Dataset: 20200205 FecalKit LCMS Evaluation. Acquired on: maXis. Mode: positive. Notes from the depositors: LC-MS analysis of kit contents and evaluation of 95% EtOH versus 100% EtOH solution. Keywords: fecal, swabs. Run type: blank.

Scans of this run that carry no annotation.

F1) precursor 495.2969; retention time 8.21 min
90.947  0.10
97.071  0.10
123.014  0.09
123.056  0.12
137.034  0.12
153.058  0.10
159.040  0.10
179.091  0.11
184.058  0.10
198.944  0.13
206.942  0.10
223.072  0.10
267.092  0.11
277.126  0.13
280.107  0.09
289.136  0.12
311.131  0.09
317.328  0.11
338.975  0.11
342.241  0.08
357.232  0.12
368.005  0.09
375.215  0.12
381.158  0.09
439.362  0.11
441.478  0.10
493.244  0.11
495.295  1.00

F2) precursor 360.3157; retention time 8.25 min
80.924  0.05
86.067  0.04
91.025  0.07
101.030  0.04
118.025  0.05
133.057  0.03
184.868  0.12
185.867  0.04
219.042  0.05
226.926  0.02
242.833  0.08
299.108  0.03
301.159  0.04
303.109  0.04
303.919  0.03
324.686  0.04
325.042  0.03
342.758  0.03
358.311  0.05
358.356  0.04
360.317  1.00

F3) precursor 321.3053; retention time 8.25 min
79.024  0.05
85.070  0.09
93.040  0.10
95.059  0.07
97.073  0.10
109.076  0.08
110.080  0.09
123.015  0.07
150.975  0.10
167.161  0.08
177.139  0.08
184.867  0.11
220.081  0.04
232.874  0.10
265.089  0.08
285.005  0.08
301.280  0.16
303.290  0.05
319.098  0.07
319.209  0.09
321.303  1.00

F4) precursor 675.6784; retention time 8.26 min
97.073  0.04
149.111  0.05
303.294  0.05
321.306  0.11
338.333  1.00
339.336  0.16

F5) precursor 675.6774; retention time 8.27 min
321.311  0.10
338.332  1.00
339.336  0.23
340.340  0.06

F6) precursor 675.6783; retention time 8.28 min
83.029  0.07
109.072  0.07
111.093  0.07
129.959  0.08
142.101  0.07
153.107  0.06
173.016  0.06
193.063  0.07
242.833  0.19
290.933  0.06
303.283  0.08
312.127  0.06
338.336  1.00
339.335  0.27
369.151  0.07
379.073  0.07
390.069  0.07
406.745  0.07
420.924  0.06
447.178  0.06
453.171  0.08
457.208  0.06
477.279  0.07
507.967  0.06
663.649  0.06
673.462  0.07
673.499  0.06
673.545  0.07

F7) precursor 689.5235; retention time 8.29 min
80.916  0.11
124.065  0.10
151.052  0.11
158.943  0.12
170.026  0.10
211.067  0.11
212.992  0.10
214.884  0.13
235.022  0.12
264.911  0.09
295.146  0.12
307.112  0.12
324.902  0.10
328.191  0.10
348.776  0.11
372.179  0.09
384.189  0.15
416.779  0.13
425.098  0.10
439.318  0.10
442.896  0.10
477.836  0.13
497.153  0.10
604.695  0.11
675.413  0.10
686.446  0.10
687.277  0.16
689.520  1.00

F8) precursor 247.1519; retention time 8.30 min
124.062  1.00
125.065  0.17
148.066  0.13
165.095  0.05
206.125  0.06
247.152  0.25

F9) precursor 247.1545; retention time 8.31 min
124.062  1.00
125.066  0.11
247.153  0.18

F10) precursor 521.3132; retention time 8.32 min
85.070  0.06
101.032  0.06
122.992  0.08
123.021  0.07
124.060  0.08
137.075  0.08
146.084  0.08
167.066  0.07
199.098  0.08
253.094  0.06
259.046  0.07
266.826  0.06
281.047  0.06
296.154  0.08
299.051  0.07
366.166  0.06
377.189  0.06
379.226  0.06
389.146  0.10
417.276  0.06
424.084  0.08
453.028  0.06
477.244  0.07
478.980  0.06
480.091  0.06
483.006  0.06
519.277  0.07
521.312  1.00

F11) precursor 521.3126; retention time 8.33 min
137.109  0.09
140.048  0.09
181.059  0.06
184.868  0.06
190.981  0.07
191.011  0.08
195.083  0.07
237.093  0.10
242.004  0.07
258.046  0.07
264.063  0.06
268.956  0.08
270.300  0.07
276.157  0.07
282.105  0.06
307.148  0.07
357.147  0.06
379.068  0.06
424.085  0.06
425.324  0.07
433.252  0.06
443.380  0.08
463.199  0.07
483.384  0.06
488.982  0.06
519.280  0.06
519.367  0.10
521.317  1.00

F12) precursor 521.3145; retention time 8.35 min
97.035  0.06
109.075  0.05
129.074  0.07
139.017  0.07
139.054  0.05
140.880  0.05
158.949  0.09
179.047  0.06
184.866  0.05
221.058  0.05
243.828  0.05
265.011  0.06
265.058  0.05
271.103  0.07
283.104  0.05
291.150  0.06
293.204  0.05
297.114  0.05
307.210  0.05
329.043  0.05
334.156  0.05
344.993  0.05
437.208  0.06
457.065  0.05
483.116  0.05
503.467  0.08
519.267  0.11
521.310  1.00

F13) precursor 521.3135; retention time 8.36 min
80.915  0.13
90.947  0.05
115.055  0.05
117.931  0.05
151.125  0.07
158.944  0.05
177.072  0.06
188.883  0.06
191.010  0.05
224.078  0.06
227.044  0.05
237.126  0.05
266.841  0.05
270.305  0.06
298.120  0.05
308.208  0.05
319.176  0.06
382.178  0.05
389.152  0.06
405.181  0.07
427.127  0.05
449.228  0.06
461.348  0.05
463.313  0.05
519.254  0.12
519.311  0.10
519.437  0.10
521.315  1.00

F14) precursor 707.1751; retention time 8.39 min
80.915  0.13
91.023  0.10
109.075  0.13
121.037  0.15
133.076  0.12
146.888  0.14
179.089  0.16
181.887  0.10
193.168  0.12
225.128  0.11
240.870  0.12
243.126  0.12
255.935  0.12
261.022  0.11
286.966  0.12
300.107  0.10
357.062  0.18
386.223  0.12
386.933  0.12
414.827  0.11
441.066  0.11
463.152  0.10
577.363  0.12
585.214  0.14
673.388  0.11
689.398  0.11
705.035  0.10
707.172  1.00

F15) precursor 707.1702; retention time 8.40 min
149.020  0.06
184.871  0.05
195.047  0.04
203.113  0.04
205.020  0.05
215.110  0.05
225.026  0.04
256.872  0.04
259.957  0.04
265.174  0.06
267.179  0.04
283.038  0.04
284.799  0.04
343.005  0.04
355.065  0.04
359.030  0.05
367.134  0.04
371.156  0.07
381.327  0.04
401.187  0.04
410.220  0.04
432.089  0.06
443.208  0.04
505.681  0.05
534.460  0.04
664.972  0.05
670.865  0.04
707.169  1.00

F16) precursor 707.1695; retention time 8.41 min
123.056  0.02
130.035  0.01
168.034  0.01
191.059  0.01
211.019  0.01
216.911  0.02
227.055  0.01
244.835  0.02
279.016  0.01
283.830  0.02
284.804  0.01
301.005  0.02
338.775  0.01
357.051  0.02
372.093  0.02
373.089  0.02
401.215  0.02
424.199  0.01
533.045  0.01
537.233  0.01
622.103  0.01
637.271  0.01
664.884  0.02
695.295  0.01
703.347  0.01
704.491  0.02
705.358  0.02
707.170  1.00

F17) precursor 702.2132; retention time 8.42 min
114.039  0.13
123.017  0.15
223.045  0.31
225.023  0.39
228.033  0.16
250.951  0.20
266.986  0.47
267.984  0.15
281.029  0.15
282.040  0.21
297.068  0.38
299.048  0.36
299.083  0.20
318.771  0.14
338.164  0.13
339.152  0.13
355.057  0.29
356.066  0.51
357.058  0.23
371.094  1.00
372.103  0.35
373.098  0.28
415.225  0.20
429.085  0.23
445.116  0.20
446.106  0.16
635.009  0.15
680.918  0.14

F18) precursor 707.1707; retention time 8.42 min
80.916  0.01
163.052  0.01
167.035  0.01
209.014  0.01
211.076  0.02
217.091  0.01
281.034  0.01
284.810  0.01
299.048  0.02
325.081  0.01
342.011  0.02
351.839  0.01
357.061  0.02
363.136  0.01
371.090  0.02
372.084  0.01
373.098  0.01
431.077  0.01
445.116  0.01
446.113  0.01
447.113  0.03
448.119  0.02
449.114  0.01
457.769  0.01
614.619  0.01
704.544  0.01
705.451  0.01
707.171  1.00

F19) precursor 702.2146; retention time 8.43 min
177.116  0.14
193.068  0.13
197.068  0.18
207.015  0.23
208.020  0.20
223.049  0.45
224.053  0.15
266.983  0.48
268.984  0.13
281.036  0.73
282.038  0.15
284.995  0.14
287.999  0.15
299.044  0.25
300.049  0.19
305.201  0.13
341.009  0.44
349.885  0.14
355.062  0.91
356.063  0.23
359.015  0.45
371.095  1.00
372.098  0.38
373.090  0.25
429.078  0.33
445.122  0.42
447.106  0.18
478.859  0.14

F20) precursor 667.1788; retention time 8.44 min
147.038  0.36
149.024  0.35
167.087  0.15
207.012  0.44
223.087  0.17
225.026  0.23
226.026  0.13
239.079  0.22
283.042  0.18
284.995  0.16
299.046  0.13
341.008  0.33
342.020  0.15
344.008  0.15
346.802  0.12
355.059  0.67
356.073  0.14
357.055  0.26
358.053  0.13
359.017  0.32
360.020  0.19
387.229  0.14
418.990  0.16
429.085  1.00
430.080  0.37
431.083  0.44
565.417  0.13
589.512  0.13

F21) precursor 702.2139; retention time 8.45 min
97.035  0.16
147.043  0.31
149.031  0.24
207.014  0.27
223.048  0.54
225.025  0.30
266.986  0.31
281.037  0.26
299.065  0.13
315.084  0.23
329.150  0.17
341.016  0.25
355.072  0.15
371.093  1.00
372.095  0.43
373.086  0.37
391.224  0.14
429.081  0.34
430.074  0.21
431.090  0.18
445.114  0.80
446.117  0.22
470.893  0.12
530.957  0.13
589.736  0.14
665.965  0.14
699.282  0.15
699.533  0.16

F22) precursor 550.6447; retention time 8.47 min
124.993  0.21
130.075  0.26
182.030  0.19
184.868  0.26
206.884  0.24
209.061  0.23
211.076  0.19
252.114  0.21
263.109  0.19
266.170  0.26
267.977  0.24
282.269  0.25
285.118  0.23
293.154  0.20
295.145  0.19
297.321  0.19
298.336  1.00
300.349  0.26
330.937  0.20
341.304  0.28
353.145  0.25
365.185  0.20
377.293  0.33
383.716  0.20
385.247  0.26
433.204  0.21
475.300  0.23
546.883  0.21

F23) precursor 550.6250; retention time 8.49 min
110.042  0.03
138.041  0.03
139.089  0.03
153.068  0.03
163.060  0.03
281.137  0.03
289.254  0.03
290.201  0.03
296.757  0.04
298.338  0.13
299.342  0.03
315.142  0.03
315.185  0.03
321.089  0.04
350.230  0.04
371.193  0.03
373.095  0.03
381.169  0.03
384.252  0.04
407.182  0.04
413.949  0.03
424.083  0.03
424.862  0.03
473.294  0.03
524.302  0.04
531.448  0.07
548.437  0.04
550.628  1.00

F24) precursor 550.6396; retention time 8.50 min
123.014  0.30
134.085  0.32
177.076  0.40
185.990  0.33
192.011  0.41
193.069  0.37
211.077  0.32
237.088  0.32
253.098  0.36
265.085  0.36
283.106  0.32
296.104  0.30
298.340  1.00
329.311  0.38
366.934  0.30
382.297  0.30
382.744  0.37
385.085  0.37
413.198  0.31
419.262  0.31
445.743  0.30
465.970  0.30
483.067  0.33
505.312  0.50
505.347  0.40
547.304  0.37
547.432  0.39
548.297  0.48

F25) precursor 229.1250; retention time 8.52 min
95.057  0.21
96.061  0.27
97.037  0.15
109.075  0.26
123.054  0.31
133.077  0.27
148.063  1.00
166.136  0.29
171.041  0.35
193.142  0.66
194.147  0.31
210.137  0.24

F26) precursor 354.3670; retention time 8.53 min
90.951  0.08
93.041  0.08
107.986  0.07
111.091  0.19
123.017  0.10
128.121  0.07
135.099  0.07
157.929  0.06
169.073  0.06
175.983  0.08
177.147  0.08
179.044  0.07
182.031  0.08
188.938  0.09
214.062  0.07
273.217  0.06
280.155  0.06
284.252  0.06
284.278  0.15
285.285  0.08
295.145  0.07
310.310  0.09
314.725  0.08
316.200  0.08
337.168  0.06
352.174  0.06
352.372  0.07
354.369  1.00

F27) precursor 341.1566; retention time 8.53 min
80.029  0.04
81.040  0.04
82.914  0.04
83.055  0.04
84.059  0.07
86.030  0.10
95.057  0.19
96.067  0.05
114.066  0.10
124.090  0.04
125.032  0.05
125.103  0.06
126.116  0.05
128.079  0.05
194.072  0.05
209.060  0.06
210.170  0.04
234.220  0.05
252.237  0.07
255.108  0.04
255.241  0.05
273.072  0.04
282.972  0.05
304.299  0.13
338.337  0.07
339.123  0.10
339.200  0.06
339.336  1.00

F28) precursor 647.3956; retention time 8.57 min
82.911  0.08
90.947  0.11
113.030  0.07
128.929  0.07
140.050  0.08
157.002  0.07
184.869  0.10
242.838  0.11
243.122  0.09
248.962  0.07
253.820  0.07
290.160  0.07
315.186  0.08
317.081  0.07
329.151  0.08
377.890  0.07
385.336  0.07
391.147  0.08
423.176  0.08
423.212  0.08
474.982  0.08
506.665  0.08
631.571  0.07
644.566  0.08
645.319  0.16
645.484  0.07
645.547  0.08
647.392  1.00

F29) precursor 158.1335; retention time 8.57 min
90.947  0.09
116.081  0.06
141.068  0.06
158.133  1.00

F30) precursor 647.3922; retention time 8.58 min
123.015  0.08
123.055  0.07
207.011  0.08
223.077  0.09
237.107  0.07
255.105  0.10
277.123  0.08
297.126  0.12
301.116  0.08
311.812  0.08
314.863  0.07
329.999  0.08
332.966  0.07
333.158  0.14
357.147  0.10
375.136  0.10
393.897  0.09
423.219  0.07
441.201  0.07
449.312  0.07
504.678  0.07
532.963  0.07
558.270  0.08
609.037  0.08
631.550  0.09
644.511  0.09
645.506  0.17
647.387  1.00

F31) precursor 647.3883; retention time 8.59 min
97.037  0.12
138.112  0.12
162.886  0.13
164.062  0.15
175.091  0.14
179.083  0.13
190.883  0.18
197.058  0.13
208.888  0.21
210.061  0.13
228.113  0.14
242.831  0.12
247.156  0.16
249.013  0.16
278.810  0.12
298.117  0.12
307.844  0.16
352.797  0.12
357.945  0.15
365.107  0.17
397.177  0.14
405.759  0.14
445.270  0.13
455.846  0.12
473.249  0.13
628.294  0.12
645.542  0.40
647.395  1.00

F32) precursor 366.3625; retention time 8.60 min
80.917  0.22
82.913  0.15
111.090  0.09
123.018  0.13
123.055  0.07
124.020  0.08
131.102  0.08
133.958  0.08
135.046  0.08
137.034  0.19
178.081  0.08
181.065  0.11
195.089  0.14
206.867  0.07
249.175  0.07
265.124  0.07
281.083  0.07
284.279  0.58
285.285  0.20
307.139  0.18
307.177  0.12
309.161  0.10
322.782  0.11
330.127  0.07
347.168  0.08
349.308  0.08
364.094  0.07
366.366  1.00

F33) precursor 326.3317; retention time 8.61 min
82.913  0.07
107.944  0.06
109.036  0.04
123.058  0.06
133.044  0.04
137.035  0.08
161.117  0.04
167.112  0.04
184.946  0.05
185.868  0.09
186.199  0.08
187.975  0.04
188.079  0.06
191.166  0.05
197.061  0.19
209.065  0.05
210.865  0.05
245.865  0.06
251.070  0.05
261.895  0.05
266.099  0.05
267.101  0.06
282.275  0.04
282.305  0.04
284.323  0.05
324.313  0.05
324.334  0.05
326.334  1.00

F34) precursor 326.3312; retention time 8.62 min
80.918  0.05
92.000  0.04
119.020  0.03
123.015  0.10
137.031  0.06
137.075  0.03
140.013  0.04
143.086  0.04
149.112  0.03
151.051  0.04
156.936  0.03
165.904  0.03
169.179  0.03
185.051  0.03
186.000  0.03
192.090  0.04
206.880  0.03
215.881  0.03
218.141  0.04
251.151  0.05
256.250  0.03
258.865  0.05
267.106  0.09
279.138  0.04
286.974  0.04
293.115  0.03
324.307  0.04
326.334  1.00

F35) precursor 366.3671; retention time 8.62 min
80.917  0.21
111.056  0.06
139.049  0.06
151.058  0.06
153.033  0.07
179.055  0.05
193.065  0.08
197.039  0.06
197.054  0.07
206.872  0.06
208.873  0.07
210.871  0.07
211.111  0.07
249.093  0.08
252.861  0.07
267.091  0.05
277.128  0.13
284.281  0.44
285.283  0.17
288.147  0.09
291.136  0.05
293.110  0.06
305.116  0.07
305.230  0.06
307.078  0.08
311.095  0.06
349.344  0.05
366.363  1.00

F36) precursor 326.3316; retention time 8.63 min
82.006  0.03
90.948  0.03
115.938  0.03
135.082  0.03
138.040  0.03
155.120  0.04
157.077  0.03
168.061  0.03
169.024  0.04
177.068  0.03
180.081  0.05
181.061  0.03
182.069  0.04
185.079  0.03
193.066  0.09
197.060  0.03
209.066  0.04
229.073  0.03
231.127  0.03
232.850  0.03
251.109  0.03
262.881  0.03
266.132  0.04
279.892  0.03
284.323  0.03
291.203  0.03
296.160  0.03
326.331  1.00

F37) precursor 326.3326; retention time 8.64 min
75.034  0.04
96.895  0.04
99.049  0.05
107.058  0.03
112.056  0.03
121.035  0.07
123.014  0.03
137.034  0.03
141.068  0.04
158.941  0.07
182.872  0.04
186.129  0.05
197.070  0.03
198.065  0.03
217.869  0.04
224.130  0.04
228.871  0.03
233.874  0.04
253.094  0.03
261.878  0.03
268.057  0.03
271.124  0.05
285.263  0.04
289.088  0.04
303.823  0.03
309.124  0.04
324.320  0.09
326.331  1.00

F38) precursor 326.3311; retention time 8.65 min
90.950  0.08
94.006  0.08
97.039  0.07
113.003  0.05
121.035  0.06
123.095  0.11
124.017  0.05
125.040  0.06
137.036  0.06
140.882  0.08
155.043  0.06
167.056  0.08
179.047  0.06
182.063  0.06
197.063  0.06
208.827  0.07
209.054  0.06
223.078  0.05
231.066  0.05
233.882  0.05
267.109  0.05
269.080  0.05
284.290  0.07
284.793  0.10
287.965  0.06
309.282  0.12
324.169  0.05
326.331  1.00

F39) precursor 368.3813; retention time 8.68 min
80.918  0.06
82.913  0.05
97.075  0.05
107.938  0.06
123.016  0.12
128.971  0.05
135.057  0.05
137.030  0.04
138.038  0.06
143.085  0.05
187.021  0.05
196.085  0.04
197.061  0.05
200.182  0.23
214.043  0.06
220.132  0.05
233.107  0.04
237.095  0.05
243.110  0.05
259.120  0.04
265.086  0.05
281.050  0.05
285.799  0.04
289.245  0.05
309.042  0.05
352.205  0.06
366.069  0.06
368.380  1.00

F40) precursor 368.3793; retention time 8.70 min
80.916  0.10
111.058  0.07
137.032  0.06
145.079  0.05
186.204  0.06
193.072  0.06
193.109  0.05
196.057  0.06
197.063  0.07
200.186  0.09
200.830  0.06
202.844  0.05
221.059  0.05
250.102  0.06
277.154  0.06
279.148  0.10
281.135  0.05
284.286  0.08
285.286  0.21
295.099  0.06
295.141  0.05
310.300  0.06
326.333  0.05
339.134  0.06
350.319  0.05
355.068  0.05
366.378  0.07
368.383  1.00

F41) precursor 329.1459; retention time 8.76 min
102.987  0.08
123.016  0.09
123.057  0.09
127.013  0.10
129.024  0.08
137.033  0.24
141.067  0.11
162.889  0.29
163.058  0.11
165.036  0.08
169.067  0.10
174.973  0.09
181.064  0.15
183.045  0.19
191.010  0.08
191.051  0.11
197.062  0.18
211.155  0.08
239.071  0.12
257.115  0.10
269.037  0.10
274.076  0.09
284.797  0.11
290.880  0.08
327.127  0.08
327.161  0.13
327.331  0.08
329.149  1.00

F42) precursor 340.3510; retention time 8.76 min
83.055  0.12
95.057  0.11
97.037  0.05
97.072  0.15
111.054  0.06
111.092  0.04
114.066  0.06
121.075  0.04
128.083  0.04
135.093  0.06
153.107  0.04
163.128  0.06
184.153  0.04
209.064  0.06
240.214  0.06
303.295  0.06
321.306  0.22
322.307  0.14
338.333  1.00
340.348  0.28

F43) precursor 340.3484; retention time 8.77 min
83.055  0.13
95.057  0.08
97.074  0.05
109.077  0.04
111.091  0.08
149.109  0.05
303.294  0.13
304.297  0.05
321.304  0.21
322.309  0.10
338.333  1.00
340.347  0.70

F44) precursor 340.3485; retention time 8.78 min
95.057  0.07
97.073  0.06
100.048  0.04
109.074  0.05
128.081  0.05
135.091  0.09
303.294  0.09
321.303  0.13
322.311  0.06
338.333  1.00
340.350  0.96

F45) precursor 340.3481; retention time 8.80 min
83.054  0.03
85.071  0.02
86.031  0.02
97.073  0.04
135.093  0.03
149.109  0.02
184.149  0.02
226.200  0.02
282.265  0.02
303.294  0.07
304.301  0.02
321.305  0.07
322.311  0.06
338.333  0.45
340.349  1.00

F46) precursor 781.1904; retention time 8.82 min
184.867  0.12
209.094  0.08
235.107  0.11
264.122  0.08
268.983  0.09
298.074  0.09
299.052  0.11
301.834  0.10
302.792  0.08
312.211  0.09
342.764  0.18
344.214  0.12
348.226  0.10
361.159  0.09
366.202  0.10
387.206  0.09
396.245  0.09
398.724  0.09
405.240  0.10
445.245  0.10
445.826  0.09
496.230  0.09
533.384  0.09
577.793  0.11
649.930  0.10
760.595  0.10
777.602  0.09
781.192  1.00

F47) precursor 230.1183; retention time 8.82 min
87.012  0.23
95.058  0.45
131.038  0.20
148.064  1.00
172.063  0.27
184.868  0.23
188.959  0.39
211.867  0.17
220.857  0.20

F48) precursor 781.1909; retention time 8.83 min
80.916  0.07
113.070  0.04
120.958  0.05
184.869  0.05
206.886  0.04
209.016  0.04
212.104  0.04
223.047  0.04
223.082  0.04
243.056  0.04
266.971  0.06
282.033  0.04
299.053  0.05
371.086  0.06
372.097  0.04
393.129  0.04
399.174  0.04
407.310  0.04
437.233  0.04
445.117  0.07
465.204  0.04
489.211  0.04
505.101  0.06
517.236  0.05
573.274  0.04
642.843  0.04
778.954  0.05
781.189  1.00

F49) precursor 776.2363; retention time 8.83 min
123.016  0.46
184.874  0.59
193.061  0.28
207.017  0.36
207.194  0.27
211.078  0.26
225.030  0.31
263.149  0.25
266.985  0.63
274.106  0.25
281.037  0.58
300.073  0.29
325.978  0.29
345.994  0.27
355.066  1.00
371.092  0.62
372.095  0.26
377.102  0.27
429.102  0.32
430.078  0.36
431.375  0.27
447.108  0.27
519.129  0.27
529.941  0.29
575.325  0.26
705.327  0.25
714.996  0.28
732.863  0.26

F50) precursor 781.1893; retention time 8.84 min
223.044  0.03
224.056  0.02
266.998  0.03
267.104  0.03
267.988  0.02
281.095  0.02
282.031  0.03
284.999  0.03
294.235  0.02
299.071  0.02
300.065  0.02
331.091  0.02
341.015  0.04
342.012  0.03
353.183  0.03
355.063  0.02
371.087  0.03
372.090  0.02
373.111  0.03
416.030  0.02
506.262  0.02
583.124  0.02
687.664  0.02
727.414  0.02
779.223  0.02
779.398  0.02
779.552  0.03
781.190  1.00

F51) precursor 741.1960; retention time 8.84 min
80.917  0.16
111.092  0.12
112.023  0.14
147.040  0.25
148.040  0.14
149.020  0.23
207.016  0.15
221.068  0.39
239.079  0.17
281.036  0.59
282.037  0.30
299.049  1.00
300.052  0.28
309.910  0.13
326.953  0.23
333.143  0.13
341.006  0.45
355.069  0.26
356.061  0.16
359.020  0.20
360.027  0.17
415.034  0.27
429.088  0.42
430.100  0.12
431.082  0.14
503.097  0.22
504.110  0.29
506.107  0.22
